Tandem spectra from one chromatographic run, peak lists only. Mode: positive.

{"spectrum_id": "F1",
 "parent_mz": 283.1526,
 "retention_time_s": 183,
 "ms2": {"125.0618": 61,"139.1070": 50,"149.1330": 69,"163.0752": 55,"171.1207": 50,"174.0898": 50,"183.0689": 55,"205.0887": 48,"205.1258": 53,"207.1391": 52,"211.0706": 50,"212.0461": 48,"236.1717": 55,"239.0164": 66,"255.0570": 61,"261.0386": 134,"266.0859": 58,"283.1517": 999}}

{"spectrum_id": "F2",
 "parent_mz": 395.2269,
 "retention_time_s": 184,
 "ms2": {"89.0600": 837,"90.0614": 134,"107.0722": 182,"133.0850": 999,"134.0898": 96,"144.0782": 413,"155.1010": 111,"166.0899": 593,"167.0724": 100,"177.1135": 519,"188.1038": 467,"199.1301": 157,"210.1173": 218,"232.1274": 151,"251.1291": 107,"283.1609": 98,"384.2320": 90,"393.2012": 113}}

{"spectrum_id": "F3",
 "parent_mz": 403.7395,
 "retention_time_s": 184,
 "ms2": {"87.0458": 286,"89.0558": 258,"133.0853": 550,"134.0877": 275,"139.0480": 382,"144.0775": 825,"166.0675": 292,"166.0901": 370,"177.1124": 505,"188.1045": 331,"196.0847": 359,"207.0631": 415,"210.1111": 253,"233.0762": 326,"241.0872": 253,"243.1536": 230,"395.2270": 999,"396.2351": 309}}

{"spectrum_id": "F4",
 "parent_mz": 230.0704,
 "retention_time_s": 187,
 "ms2": {"77.0367": 24,"105.0331": 606,"106.0368": 72,"145.0162": 51,"149.0603": 170,"150.0621": 119,"160.9896": 78,"163.0265": 56,"179.0009": 176,"181.0379": 62,"197.0122": 244,"198.0149": 27,"207.0516": 71,"212.1001": 32,"215.0216": 341,"216.0259": 47,"225.0636": 48,"230.0703": 999}}

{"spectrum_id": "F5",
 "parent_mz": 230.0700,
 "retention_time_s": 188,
 "ms2": {"77.0394": 19,"105.0335": 571,"106.0375": 68,"149.0589": 180,"150.0620": 153,"151.0665": 18,"160.9917": 55,"163.0261": 86,"179.0021": 132,"181.0377": 58,"197.0116": 216,"198.0132": 27,"207.0543": 62,"212.1006": 26,"215.0227": 292,"216.0263": 28,"225.0625": 77,"230.0701": 999}}

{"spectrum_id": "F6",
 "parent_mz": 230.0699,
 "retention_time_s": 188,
 "ms2": {"77.0380": 22,"95.0482": 33,"105.0332": 559,"106.0363": 75,"145.0161": 27,"149.0588": 146,"150.0616": 124,"160.9912": 55,"163.0283": 79,"179.0003": 95,"181.0388": 43,"197.0116": 204,"198.0143": 19,"207.0547": 75,"212.0983": 24,"215.0226": 291,"225.0642": 59,"230.0699": 999}}

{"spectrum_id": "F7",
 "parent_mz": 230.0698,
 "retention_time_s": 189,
 "ms2": {"95.0487": 13,"100.9902": 13,"105.0332": 445,"106.0384": 54,"118.9996": 14,"145.0157": 46,"149.0592": 163,"150.0630": 124,"160.9912": 56,"163.0274": 53,"179.0002": 125,"181.0370": 80,"197.0115": 220,"198.0166": 14,"207.0542": 75,"215.0214": 235,"225.0649": 56,"230.0700": 999}}

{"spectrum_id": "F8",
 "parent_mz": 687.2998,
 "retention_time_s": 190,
 "ms2": {"105.0344": 54,"149.0589": 624,"181.0520": 56,"199.0763": 54,"211.0958": 730,"212.1016": 55,"223.0762": 144,"225.0889": 58,"237.0919": 174,"261.1280": 85,"279.1374": 678,"280.1415": 94,"297.1470": 999,"298.1520": 190,"315.1585": 338,"316.1622": 100,"477.2126": 55,"685.3652": 71}}

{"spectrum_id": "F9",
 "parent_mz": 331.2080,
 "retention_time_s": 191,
 "ms2": {"94.0773": 21,"105.0329": 47,"149.0601": 555,"150.0622": 49,"171.0907": 27,"197.0059": 24,"208.1081": 24,"213.1452": 23,"215.0300": 21,"227.0991": 19,"230.0689": 83,"233.0680": 21,"267.0570": 31,"268.0778": 28,"285.0624": 41,"311.3523": 23,"329.1929": 84,"331.2085": 999}}

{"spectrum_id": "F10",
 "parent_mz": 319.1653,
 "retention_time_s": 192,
 "ms2": {"134.0595": 125,"136.0754": 75,"148.0758": 952,"149.0790": 157,"166.0861": 999,"167.0892": 139,"176.0690": 112,"194.0815": 939,"195.0834": 67,"231.1533": 59,"259.1417": 107,"273.1588": 336,"274.1624": 85,"291.1706": 299,"301.1540": 695,"302.1591": 132,"304.1210": 58,"319.1665": 509}}

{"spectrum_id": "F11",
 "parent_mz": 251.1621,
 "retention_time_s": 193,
 "ms2": {"81.0324": 21,"116.0634": 19,"118.0678": 20,"138.1307": 20,"144.0821": 20,"157.1098": 21,"163.0266": 30,"179.1087": 28,"183.1645": 27,"194.0468": 26,"201.0714": 23,"209.0792": 19,"227.0139": 24,"229.0752": 25,"232.9219": 24,"241.1488": 24,"248.0428": 26,"251.1614": 999}}

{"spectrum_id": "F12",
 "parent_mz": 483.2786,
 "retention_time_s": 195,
 "ms2": {"80.0548": 106,"87.0457": 94,"89.0588": 999,"124.0816": 98,"131.0716": 128,"133.0849": 821,"144.0751": 159,"149.0566": 139,"152.0693": 98,"155.1002": 204,"166.0888": 151,"177.1110": 617,"188.1033": 376,"199.1243": 218,"210.1167": 196,"221.1400": 256,"232.1294": 137,"277.1104": 118}}

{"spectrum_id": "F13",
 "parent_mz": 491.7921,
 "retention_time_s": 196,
 "ms2": {"89.0583": 453,"133.0844": 508,"177.1127": 618,"188.1019": 330,"197.0139": 241,"210.1219": 288,"221.1406": 326,"232.1258": 330,"254.1391": 402,"263.0926": 237,"267.1529": 229,"276.1536": 224,"279.1378": 229,"411.1756": 318,"472.2912": 267,"483.2820": 999,"483.7773": 254,"489.1814": 271}}

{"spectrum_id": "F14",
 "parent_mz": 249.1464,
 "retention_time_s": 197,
 "ms2": {"84.9584": 65,"99.0437": 111,"105.0319": 122,"117.0903": 58,"118.9187": 78,"132.9669": 49,"134.0699": 158,"142.9823": 56,"152.0771": 65,"160.9921": 51,"169.0725": 65,"183.0526": 62,"183.0744": 67,"187.0700": 62,"197.1071": 73,"205.0833": 51,"209.0648": 62,"249.1456": 999}}

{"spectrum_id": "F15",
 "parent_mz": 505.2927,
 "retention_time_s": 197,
 "ms2": {"89.0595": 971,"133.0850": 999,"144.0773": 193,"166.0913": 620,"177.1125": 405,"188.1023": 692,"191.0571": 260,"199.1216": 242,"210.0806": 144,"221.1409": 330,"232.1295": 204,"239.1522": 156,"254.1411": 227,"265.1634": 129,"307.1406": 172,"405.2115": 124,"494.3050": 167,"505.2894": 216}}

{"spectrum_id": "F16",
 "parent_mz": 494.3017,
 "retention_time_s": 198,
 "ms2": {"80.0515": 87,"89.0594": 645,"102.0683": 255,"124.0798": 97,"133.0849": 999,"134.0937": 87,"146.0940": 186,"155.0985": 299,"177.1115": 954,"190.1191": 120,"199.1220": 154,"221.1382": 275,"222.1376": 107,"267.0535": 81,"304.1001": 105,"474.3629": 147,"483.2884": 124,"491.2658": 94}}

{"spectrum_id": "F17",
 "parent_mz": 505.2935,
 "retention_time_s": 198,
 "ms2": {"87.0453": 259,"89.0597": 394,"102.0559": 161,"133.0867": 999,"149.0586": 334,"166.0902": 463,"177.1124": 649,"178.9997": 154,"188.1036": 539,"199.0498": 142,"210.1167": 280,"221.1370": 268,"384.2372": 158,"479.2374": 161,"502.2286": 183,"503.1290": 271,"503.1803": 214,"503.2272": 164}}

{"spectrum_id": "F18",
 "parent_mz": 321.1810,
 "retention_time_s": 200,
 "ms2": {"83.0869": 82,"108.0806": 194,"126.0907": 263,"136.0758": 223,"150.0905": 402,"166.0885": 77,"168.1019": 641,"169.1051": 86,"178.0856": 454,"194.0791": 67,"196.0959": 453,"197.0965": 64,"275.1742": 281,"293.1856": 251,"294.1854": 67,"303.1696": 754,"304.1758": 101,"321.1823": 999}}

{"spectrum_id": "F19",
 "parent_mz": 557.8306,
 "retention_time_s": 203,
 "ms2": {"89.0580": 612,"133.0851": 891,"144.0779": 152,"166.0889": 176,"177.1126": 211,"188.1061": 133,"210.1214": 211,"254.1453": 130,"265.1684": 211,"275.1408": 157,"276.1487": 127,"365.0259": 217,"504.3431": 135,"546.8397": 135,"546.8775": 127,"549.3248": 907,"549.8227": 322,"557.8345": 999}}

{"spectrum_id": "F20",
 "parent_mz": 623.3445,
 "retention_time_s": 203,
 "ms2": {"135.1176": 94,"181.0460": 100,"265.1315": 102,"271.1226": 116,"283.1521": 104,"285.1605": 106,"299.1361": 154,"313.1009": 94,"317.1337": 98,"343.1653": 220,"344.1672": 168,"466.2352": 745,"467.2364": 246,"468.2449": 382,"469.2574": 154,"591.3199": 999,"592.3264": 422,"593.3194": 96}}

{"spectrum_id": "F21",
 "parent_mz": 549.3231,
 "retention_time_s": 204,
 "ms2": {"89.0584": 70,"133.0837": 70,"144.0733": 31,"167.0519": 20,"173.0952": 21,"177.1153": 59,"191.8178": 22,"232.1330": 49,"233.0774": 109,"234.0835": 30,"337.1046": 999,"338.1119": 208,"339.1083": 61,"547.3109": 33}}

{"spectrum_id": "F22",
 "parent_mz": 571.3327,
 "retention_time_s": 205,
 "ms2": {"87.0430": 244,"89.0584": 227,"133.0867": 615,"134.0895": 184,"144.0742": 347,"166.0900": 222,"177.1136": 379,"178.1152": 173,"188.1039": 230,"210.1141": 309,"221.1354": 135,"254.1433": 214,"337.0944": 127,"358.1754": 127,"365.1352": 999,"401.1877": 127,"569.3575": 184,"571.3340": 141}}

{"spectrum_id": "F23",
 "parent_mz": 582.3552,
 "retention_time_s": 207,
 "ms2": {"87.0457": 274,"89.0589": 586,"102.0682": 178,"111.0719": 172,"133.0853": 999,"146.0942": 235,"155.0985": 166,"177.1125": 624,"199.1287": 337,"221.1385": 586,"327.2061": 178,"337.1063": 379,"338.1054": 261,"357.1293": 197,"579.3088": 239,"579.3484": 309,"579.8502": 267,"580.3492": 216}}

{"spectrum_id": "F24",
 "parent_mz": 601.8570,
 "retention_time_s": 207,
 "ms2": {"87.0404": 200,"89.0598": 838,"107.0464": 172,"133.0831": 999,"177.1109": 529,"221.1402": 354,"232.1847": 165,"243.1156": 165,"254.1487": 207,"285.0889": 172,"289.1068": 449,"337.1024": 189,"344.1589": 175,"556.2311": 200,"590.8661": 343,"593.3362": 389,"593.8547": 417,"601.8591": 792}}

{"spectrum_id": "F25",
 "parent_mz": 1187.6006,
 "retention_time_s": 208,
 "ms2": {"343.1655": 162,"344.1714": 222,"345.1757": 40,"468.2474": 80,"469.2536": 62,"470.2594": 35,"591.3169": 114,"592.3264": 44,"593.3337": 999,"594.3350": 331,"595.3443": 58}}

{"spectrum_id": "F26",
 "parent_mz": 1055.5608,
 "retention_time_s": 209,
 "ms2": {"271.1445": 34,"281.1498": 24,"283.1679": 40,"284.1693": 22,"285.1608": 24,"299.1664": 27,"343.1654": 238,"344.1734": 355,"345.1767": 72,"463.2276": 21,"468.2516": 94,"469.2542": 83,"591.3178": 57,"592.3206": 37,"593.2259": 27,"593.3338": 999,"594.3375": 338,"595.3341": 46}}

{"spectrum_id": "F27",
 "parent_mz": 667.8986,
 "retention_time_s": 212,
 "ms2": {"97.0645": 290,"133.0864": 354,"144.0778": 320,"177.1137": 540,"227.1158": 279,"254.1461": 343,"273.1652": 302,"337.1049": 459,"350.1692": 430,"365.1335": 389,"366.1309": 296,"656.8987": 459,"657.4229": 279,"659.3940": 447,"659.8920": 308,"665.3542": 314,"665.9266": 285,"667.8961": 999}}

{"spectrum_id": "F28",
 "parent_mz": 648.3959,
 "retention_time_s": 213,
 "ms2": {"89.0581": 89,"133.0859": 107,"149.0587": 57,"177.0521": 24,"199.1272": 29,"221.1409": 62,"237.1293": 27,"243.1494": 33,"305.1703": 22,"333.1686": 22,"335.1832": 47,"337.1031": 999,"338.1057": 184,"365.1385": 33,"496.2228": 22,"525.3020": 22,"646.3554": 23,"646.4210": 26}}

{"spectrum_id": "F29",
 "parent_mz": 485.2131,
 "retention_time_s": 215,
 "ms2": {"133.0878": 37,"144.0757": 75,"188.1052": 42,"189.0433": 38,"235.7907": 44,"252.2853": 42,"255.0964": 39,"261.1069": 45,"276.1645": 38,"285.1732": 38,"467.2517": 48,"476.9501": 43,"481.2617": 46,"482.1379": 61,"482.2667": 72,"483.1872": 48,"483.2582": 100,"485.2148": 999}}

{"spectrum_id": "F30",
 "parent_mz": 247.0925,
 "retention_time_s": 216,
 "ms2": {"93.0539": 72,"93.0703": 75,"109.1022": 75,"127.1122": 75,"151.0279": 78,"159.0446": 81,"163.0297": 81,"163.1038": 103,"171.0848": 81,"175.0962": 69,"187.1354": 94,"200.1064": 88,"204.0633": 110,"209.0369": 75,"212.0346": 122,"236.0574": 103,"237.0795": 81,"247.0935": 999}}

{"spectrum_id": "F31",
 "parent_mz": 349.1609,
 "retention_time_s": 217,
 "ms2": {"99.0433": 24,"107.0451": 33,"214.1161": 26,"227.0828": 28,"229.0839": 55,"258.1277": 29,"272.0768": 26,"287.0858": 44,"295.2049": 28,"313.2011": 32,"329.2080": 29,"330.2076": 25,"333.2056": 26,"342.7753": 32,"347.1095": 115,"347.1660": 40,"347.2193": 37,"349.1633": 999}}

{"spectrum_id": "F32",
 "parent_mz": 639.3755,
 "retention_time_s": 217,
 "ms2": {"180.1034": 116,"181.0475": 65,"285.1589": 124,"301.1574": 155,"343.1683": 142,"344.1729": 441,"345.1707": 67,"466.2293": 176,"467.2410": 150,"468.2509": 999,"469.2546": 314,"591.3239": 271,"592.3179": 79,"593.3336": 553,"594.3419": 314,"637.3123": 68,"637.3513": 67,"639.3679": 524}}

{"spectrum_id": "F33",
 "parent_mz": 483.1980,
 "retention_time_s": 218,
 "ms2": {"89.0601": 53,"103.0393": 46,"133.0860": 105,"146.0933": 58,"167.0458": 49,"167.0917": 43,"210.1181": 41,"211.0726": 56,"221.1077": 48,"267.1626": 45,"334.0628": 43,"425.2127": 53,"480.2541": 45,"480.9412": 48,"481.1910": 76,"481.2301": 54,"481.2823": 66,"483.1991": 999}}

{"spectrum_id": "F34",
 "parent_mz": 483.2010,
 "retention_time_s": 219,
 "ms2": {"89.0625": 204,"107.0456": 176,"119.0943": 142,"126.0546": 161,"133.0833": 235,"137.0591": 179,"144.0762": 176,"152.1061": 133,"166.0885": 158,"199.1307": 133,"239.1046": 127,"299.0896": 142,"401.2428": 136,"467.2158": 155,"481.1784": 334,"481.2107": 204,"481.2841": 136,"483.2003": 999}}

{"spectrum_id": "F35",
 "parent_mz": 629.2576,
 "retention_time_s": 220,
 "ms2": {"163.0763": 84,"166.0905": 116,"175.1170": 61,"225.0886": 105,"301.0243": 75,"313.1518": 84,"327.1128": 62,"337.1573": 61,"365.1308": 112,"417.2002": 75,"428.1722": 61,"435.2114": 82,"575.3382": 73,"626.2911": 68,"626.3560": 64,"627.1926": 62,"627.3356": 64,"629.2537": 999}}

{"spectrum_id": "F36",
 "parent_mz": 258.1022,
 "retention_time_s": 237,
 "ms2": {"105.0330": 176,"106.0362": 32,"117.0918": 37,"145.0714": 30,"160.9898": 109,"163.0746": 198,"164.0787": 197,"179.0011": 184,"191.0592": 39,"197.0118": 386,"197.0829": 148,"198.0142": 47,"206.0887": 144,"209.0656": 81,"215.0226": 468,"216.0243": 50,"249.1028": 24,"258.1021": 999}}

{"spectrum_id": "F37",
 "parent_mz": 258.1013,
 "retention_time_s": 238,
 "ms2": {"105.0328": 338,"117.0913": 87,"145.0686": 56,"160.9910": 116,"163.0759": 246,"164.0789": 221,"165.0804": 43,"179.0009": 302,"191.0599": 70,"197.0112": 494,"197.0837": 156,"206.0884": 143,"209.0664": 100,"215.0217": 762,"216.0261": 71,"239.1268": 44,"240.1321": 81,"258.1024": 999}}

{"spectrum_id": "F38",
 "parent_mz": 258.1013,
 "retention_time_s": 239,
 "ms2": {"105.0330": 150,"106.0379": 30,"117.0907": 55,"160.9893": 43,"163.0752": 154,"164.0789": 200,"179.0004": 123,"180.0038": 30,"191.0636": 29,"197.0116": 371,"197.0833": 192,"206.0879": 132,"209.0699": 59,"215.0230": 454,"216.0279": 49,"233.0346": 33,"240.1274": 41,"258.1016": 999}}

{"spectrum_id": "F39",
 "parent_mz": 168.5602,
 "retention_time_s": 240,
 "ms2": {"95.0575": 64,"99.0826": 59,"105.0336": 999,"106.0346": 64,"115.0052": 64,"116.0045": 49,"122.0162": 62,"126.0544": 84,"130.9759": 64,"130.9971": 101,"149.0126": 54,"151.0330": 64,"157.0555": 192,"158.0560": 64,"166.0563": 444,"167.0000": 42}}

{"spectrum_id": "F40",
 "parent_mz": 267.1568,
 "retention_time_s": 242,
 "ms2": {"105.0301": 99,"107.0495": 67,"121.1020": 52,"126.0894": 48,"137.0135": 55,"137.0565": 53,"160.1276": 59,"163.0722": 67,"163.1161": 73,"164.9964": 53,"170.1129": 48,"173.1285": 48,"178.0393": 61,"183.0357": 55,"187.0755": 59,"250.1322": 76,"253.0087": 61,"267.1578": 999}}

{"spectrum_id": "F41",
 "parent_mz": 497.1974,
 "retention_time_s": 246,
 "ms2": {"117.0678": 44,"131.0810": 21,"133.1017": 28,"175.1150": 31,"257.1147": 38,"259.0951": 124,"260.1012": 32,"261.1084": 999,"262.1125": 106,"377.1541": 27,"437.1847": 80,"497.2004": 410}}

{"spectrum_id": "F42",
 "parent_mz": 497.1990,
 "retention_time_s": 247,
 "ms2": {"117.0702": 46,"133.0975": 23,"153.0905": 23,"175.1108": 23,"259.0941": 658,"260.0984": 116,"261.1096": 999,"262.1135": 147,"262.1463": 20,"317.1382": 48,"377.1526": 39,"378.1652": 24,"437.1744": 110,"438.1867": 47,"494.3204": 22,"495.3208": 28,"497.2008": 450}}

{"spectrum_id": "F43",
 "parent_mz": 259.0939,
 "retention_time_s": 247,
 "ms2": {"137.0588": 6,"259.0937": 999}}

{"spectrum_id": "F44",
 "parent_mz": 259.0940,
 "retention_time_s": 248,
 "ms2": {"137.0574": 11,"259.0939": 999}}

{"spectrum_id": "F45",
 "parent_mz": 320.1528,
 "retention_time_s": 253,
 "ms2": {"107.0492": 999,"108.0513": 114,"135.0063": 69,"151.1139": 116,"170.0658": 215,"179.0751": 355,"188.0453": 61,"188.0807": 557,"189.1235": 153,"215.0200": 76,"234.0783": 86,"251.0969": 153,"264.0149": 90,"267.0701": 74,"267.0928": 145,"269.1142": 69,"283.1675": 265,"304.1986": 67}}

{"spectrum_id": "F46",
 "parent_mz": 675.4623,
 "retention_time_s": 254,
 "ms2": {"117.0713": 59,"147.1206": 64,"153.0931": 71,"163.0779": 72,"173.1364": 68,"189.1226": 82,"261.1854": 68,"283.1840": 73,"337.1049": 448,"338.1090": 82,"339.2680": 136,"357.2782": 999,"358.2819": 208,"365.1339": 904,"366.1358": 191,"431.2513": 60,"518.2665": 69,"673.2676": 117}}

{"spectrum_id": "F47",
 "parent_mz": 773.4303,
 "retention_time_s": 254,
 "ms2": {"81.0324": 59,"107.0505": 47,"135.1160": 38,"141.0901": 62,"147.1177": 39,"181.1226": 44,"187.1456": 59,"189.1269": 53,"190.1300": 39,"193.1260": 39,"283.1699": 326,"284.1705": 54,"357.2773": 999,"358.2827": 206,"359.2855": 69,"365.1338": 48,"375.2902": 43,"455.2403": 66}}

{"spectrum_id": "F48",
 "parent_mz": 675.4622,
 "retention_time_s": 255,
 "ms2": {"83.0487": 93,"135.1201": 81,"161.1367": 87,"163.0749": 128,"186.1064": 83,"229.1925": 89,"337.1046": 780,"339.2715": 128,"340.2605": 99,"349.1808": 91,"351.2220": 95,"357.2276": 146,"357.2783": 958,"358.2806": 97,"361.1541": 79,"365.1379": 999,"539.9564": 93,"591.6888": 87}}

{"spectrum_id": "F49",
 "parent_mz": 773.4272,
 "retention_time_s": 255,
 "ms2": {"81.0309": 58,"157.0963": 66,"159.0775": 62,"159.1145": 62,"173.1355": 57,"189.1695": 62,"283.1676": 319,"284.1775": 57,"297.1959": 59,"301.1768": 73,"357.2777": 999,"358.2787": 250,"376.2932": 82,"445.5211": 63,"588.5762": 57,"650.6716": 56,"657.2751": 57,"771.2394": 58}}

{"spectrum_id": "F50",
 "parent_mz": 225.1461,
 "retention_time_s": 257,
 "ms2": {"87.0418": 72,"95.0855": 59,"105.0308": 81,"124.0899": 56,"125.0513": 61,"135.0780": 63,"140.1142": 68,"151.0165": 72,"167.1078": 81,"169.1254": 70,"171.1055": 59,"179.0031": 66,"190.9979": 61,"193.1007": 52,"207.0147": 75,"209.1565": 54,"211.0151": 95,"225.1442": 999}}

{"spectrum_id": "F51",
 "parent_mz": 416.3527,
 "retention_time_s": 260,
 "ms2": {"114.0920": 24,"131.0900": 28,"145.1029": 23,"149.0560": 29,"161.1286": 97,"173.1320": 30,"184.1154": 80,"187.1508": 43,"191.1090": 22,"229.1331": 23,"230.1205": 133,"255.2123": 55,"273.2271": 82,"274.2254": 22,"361.2469": 23,"398.3451": 47,"414.2854": 21,"416.3541": 999}}

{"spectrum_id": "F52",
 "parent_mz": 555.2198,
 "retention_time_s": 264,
 "ms2": {"96.0494": 81,"119.0850": 108,"126.0201": 149,"135.1187": 83,"161.1360": 88,"256.0670": 81,"273.1665": 120,"279.2294": 110,"331.1394": 81,"340.0153": 91,"341.1605": 86,"410.3138": 100,"439.2350": 108,"504.3091": 127,"552.3924": 149,"553.2169": 130,"553.2670": 83,"555.2216": 999}}

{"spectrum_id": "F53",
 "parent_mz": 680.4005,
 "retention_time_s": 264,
 "ms2": {"98.0571": 44,"209.1166": 43,"260.0910": 38,"290.1501": 38,"310.1765": 48,"337.1032": 937,"338.1120": 88,"351.2135": 51,"365.1341": 999,"366.1396": 122,"367.1417": 37,"367.2185": 52,"372.2301": 36,"445.2451": 43,"462.2702": 36,"519.1227": 36,"677.3461": 37,"677.4056": 72}}

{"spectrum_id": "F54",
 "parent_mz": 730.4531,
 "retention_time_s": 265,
 "ms2": {"81.0352": 92,"133.0650": 66,"133.1073": 63,"183.1182": 82,"252.1621": 65,"313.1859": 109,"337.1065": 109,"362.1934": 114,"385.2078": 71,"419.2525": 66,"478.2680": 213,"479.2729": 276,"480.2856": 288,"605.3734": 119,"606.3599": 72,"727.4225": 208,"728.4398": 399,"730.4541": 999}}

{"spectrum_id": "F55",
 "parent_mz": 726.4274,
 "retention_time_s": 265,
 "ms2": {"181.0700": 180,"195.1068": 206,"233.0795": 132,"313.1867": 231,"346.2314": 122,"360.2506": 167,"380.1754": 132,"418.2483": 125,"429.1202": 157,"469.1960": 132,"478.2648": 877,"479.2760": 935,"480.2889": 328,"481.3000": 157,"566.2917": 122,"605.3696": 447,"724.3932": 209,"726.4205": 999}}

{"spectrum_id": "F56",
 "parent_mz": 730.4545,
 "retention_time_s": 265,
 "ms2": {"285.1929": 60,"313.1915": 72,"314.1906": 80,"406.2426": 63,"407.2553": 58,"418.2484": 92,"419.2554": 68,"478.2656": 204,"479.2722": 346,"480.2906": 214,"481.3016": 61,"587.3560": 65,"604.3604": 107,"605.3669": 106,"606.3698": 64,"727.4179": 151,"728.4363": 727,"730.4521": 999}}

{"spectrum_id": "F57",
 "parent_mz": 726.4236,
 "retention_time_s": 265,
 "ms2": {"213.1270": 218,"283.1504": 261,"299.1784": 218,"346.2213": 286,"354.4095": 211,"434.2737": 186,"436.2311": 226,"478.2673": 999,"479.2722": 788,"480.2861": 487,"481.2807": 175,"531.3321": 534,"545.3441": 365,"604.3490": 415,"605.3636": 630,"606.3801": 240,"634.7120": 175,"726.4255": 959}}

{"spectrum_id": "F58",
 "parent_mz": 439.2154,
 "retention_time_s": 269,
 "ms2": {"145.0612": 458,"159.1169": 375,"161.0939": 583,"199.1119": 489,"201.1253": 551,"204.1780": 614,"261.1422": 406,"263.1096": 489,"267.2144": 583,"343.1768": 458,"351.1228": 385,"375.2095": 541,"403.1811": 479,"417.0213": 447,"421.1937": 541,"437.1252": 500,"437.2296": 936,"437.2930": 999}}

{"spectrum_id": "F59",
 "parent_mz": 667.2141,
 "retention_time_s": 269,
 "ms2": {"151.0745": 21,"254.1204": 22,"336.2281": 27,"337.1042": 471,"338.1065": 127,"353.0987": 999,"353.2216": 21,"354.1032": 130,"491.3816": 22,"522.2811": 23}}

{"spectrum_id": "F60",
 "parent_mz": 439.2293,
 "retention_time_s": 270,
 "ms2": {"105.0514": 78,"147.0808": 64,"197.0136": 64,"204.1699": 134,"233.0793": 89,"243.0677": 66,"267.2026": 131,"275.1235": 100,"276.1957": 195,"321.2155": 76,"339.2258": 182,"415.7346": 68,"419.2354": 78,"433.9468": 68,"437.1564": 104,"437.2502": 115,"437.3027": 556,"439.2286": 999}}

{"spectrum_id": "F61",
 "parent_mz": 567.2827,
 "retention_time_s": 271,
 "ms2": {"120.0794": 119,"127.1099": 197,"146.0607": 336,"156.1401": 158,"165.0527": 139,"182.0772": 152,"203.0823": 669,"223.0758": 133,"236.1060": 182,"237.1145": 127,"293.1279": 266,"303.1673": 115,"327.1332": 184,"337.1041": 156,"339.1284": 145,"384.1557": 442,"565.3618": 281,"567.2816": 999}}

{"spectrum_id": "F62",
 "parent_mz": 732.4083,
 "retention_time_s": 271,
 "ms2": {"123.0788": 29,"214.1026": 28,"222.1902": 41,"279.1333": 33,"282.1089": 33,"285.1431": 34,"326.1881": 27,"361.1612": 30,"403.2211": 39,"438.2051": 32,"466.2090": 104,"467.2238": 28,"715.3936": 37,"729.2989": 31,"729.4431": 41,"730.2980": 29,"730.4407": 40,"732.4083": 999}}

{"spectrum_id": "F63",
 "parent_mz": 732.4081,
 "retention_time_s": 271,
 "ms2": {"118.0647": 32,"146.0592": 57,"214.1160": 33,"222.1851": 31,"230.1187": 41,"231.1154": 36,"263.1374": 33,"321.1554": 34,"466.2092": 57,"486.9095": 33,"539.7692": 41,"635.2495": 33,"715.3658": 33,"728.4435": 35,"729.4344": 34,"730.3885": 36,"730.4302": 36,"732.4135": 999}}

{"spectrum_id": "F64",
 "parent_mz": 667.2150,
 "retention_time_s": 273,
 "ms2": {"249.9715": 22,"332.1928": 24,"335.0894": 30,"335.2180": 123,"336.2119": 24,"337.1036": 981,"337.2056": 27,"338.1082": 212,"353.0497": 26,"353.1002": 999,"354.1014": 145,"355.1097": 27,"549.2257": 54,"609.2501": 65}}

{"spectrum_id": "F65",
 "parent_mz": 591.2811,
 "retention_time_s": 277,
 "ms2": {"146.0592": 640,"180.1378": 240,"203.0821": 341,"208.1310": 121,"236.1098": 142,"239.0973": 101,"261.1126": 172,"277.1720": 131,"282.1110": 162,"293.1300": 77,"327.2008": 82,"334.0952": 89,"337.1045": 114,"353.1861": 127,"384.1541": 636,"385.1634": 88,"410.2039": 93,"591.2821": 999}}

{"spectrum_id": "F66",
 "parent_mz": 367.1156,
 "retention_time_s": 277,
 "ms2": {"156.0701": 21,"163.0807": 20,"206.1231": 28,"215.1441": 25,"229.0826": 22,"243.0915": 57,"261.1848": 22,"297.2399": 22,"345.0739": 22,"365.1363": 999,"365.2247": 31,"367.1104": 215}}

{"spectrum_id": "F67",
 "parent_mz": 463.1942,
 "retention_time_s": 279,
 "ms2": {"85.0663": 18,"117.0695": 16,"129.0525": 17,"137.0433": 20,"154.9472": 17,"191.1148": 19,"196.8189": 19,"292.1623": 17,"303.8257": 22,"334.1622": 24,"347.1098": 111,"348.1093": 20,"424.1427": 16,"427.3139": 16,"444.7401": 25,"461.2225": 27,"461.2852": 45,"463.1927": 999}}

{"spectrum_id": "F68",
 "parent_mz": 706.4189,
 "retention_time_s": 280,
 "ms2": {"81.0701": 42,"84.0789": 42,"121.0634": 33,"130.0836": 46,"146.0588": 116,"149.0591": 71,"224.1993": 45,"310.1750": 140,"336.1481": 56,"337.1062": 50,"365.1352": 227,"366.1439": 57,"395.2350": 38,"455.2370": 59,"512.1267": 39,"704.3992": 46,"704.4456": 37,"706.4180": 999}}

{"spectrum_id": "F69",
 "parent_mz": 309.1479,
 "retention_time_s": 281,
 "ms2": {"125.0985": 75,"133.0645": 137,"145.0693": 91,"154.9651": 72,"162.0676": 217,"177.0697": 121,"178.0752": 168,"183.0815": 84,"189.0632": 79,"223.0601": 142,"233.1546": 114,"235.0755": 84,"255.1038": 191,"263.1582": 100,"292.2038": 75,"307.1430": 102,"307.1860": 126,"309.1439": 999}}

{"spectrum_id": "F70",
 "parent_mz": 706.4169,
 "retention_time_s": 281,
 "ms2": {"84.0806": 57,"129.1033": 178,"269.1341": 65,"275.1679": 77,"310.1417": 62,"310.1740": 255,"311.1583": 77,"336.1554": 118,"365.1391": 350,"389.1961": 65,"397.1761": 69,"397.2459": 101,"407.0567": 105,"413.1093": 57,"455.2255": 199,"494.5071": 62,"500.5870": 63,"706.4189": 999}}

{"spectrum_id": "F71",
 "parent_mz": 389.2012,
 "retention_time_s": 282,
 "ms2": {"140.0052": 108,"154.0012": 88,"163.0074": 160,"182.0324": 122,"191.0409": 88,"201.0441": 87,"210.0661": 279,"219.0554": 241,"238.0965": 636,"247.0884": 60,"265.0606": 124,"266.1286": 999,"267.1339": 57,"275.1324": 64,"283.0654": 52,"345.0450": 55,"363.0580": 79,"371.2610": 90}}

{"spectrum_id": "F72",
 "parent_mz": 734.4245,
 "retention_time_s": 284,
 "ms2": {"131.0854": 25,"146.0600": 37,"192.0374": 25,"224.2027": 42,"299.1390": 26,"345.1218": 22,"345.2076": 24,"347.1815": 24,"373.1952": 29,"389.0921": 23,"407.1573": 23,"413.2628": 31,"421.1810": 22,"438.2130": 34,"466.2071": 71,"706.4246": 28,"718.4184": 23,"734.4255": 999}}

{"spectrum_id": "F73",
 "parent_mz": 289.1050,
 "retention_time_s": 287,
 "ms2": {"102.0543": 68,"113.0568": 115,"121.0963": 62,"128.9872": 77,"135.0783": 65,"138.0288": 85,"158.1063": 141,"166.0796": 74,"175.9792": 82,"181.0983": 103,"189.1585": 130,"191.0597": 68,"209.9928": 71,"221.0689": 65,"229.1326": 94,"258.1808": 88,"284.9373": 100,"289.1035": 999}}

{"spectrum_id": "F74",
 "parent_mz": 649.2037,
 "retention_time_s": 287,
 "ms2": {"143.0860": 21,"261.1063": 32,"287.1710": 29,"333.1973": 30,"335.0884": 308,"335.2169": 44,"336.0920": 63,"337.0405": 31,"337.1048": 999,"338.1082": 232,"365.1453": 27,"458.2628": 21,"527.2531": 24}}

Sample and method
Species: Homo sapiens
Instrument: maXis
Run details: material: feces
Data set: Danone fermentation study
Keywords: fecal, fermentation, fermented foods
Accession: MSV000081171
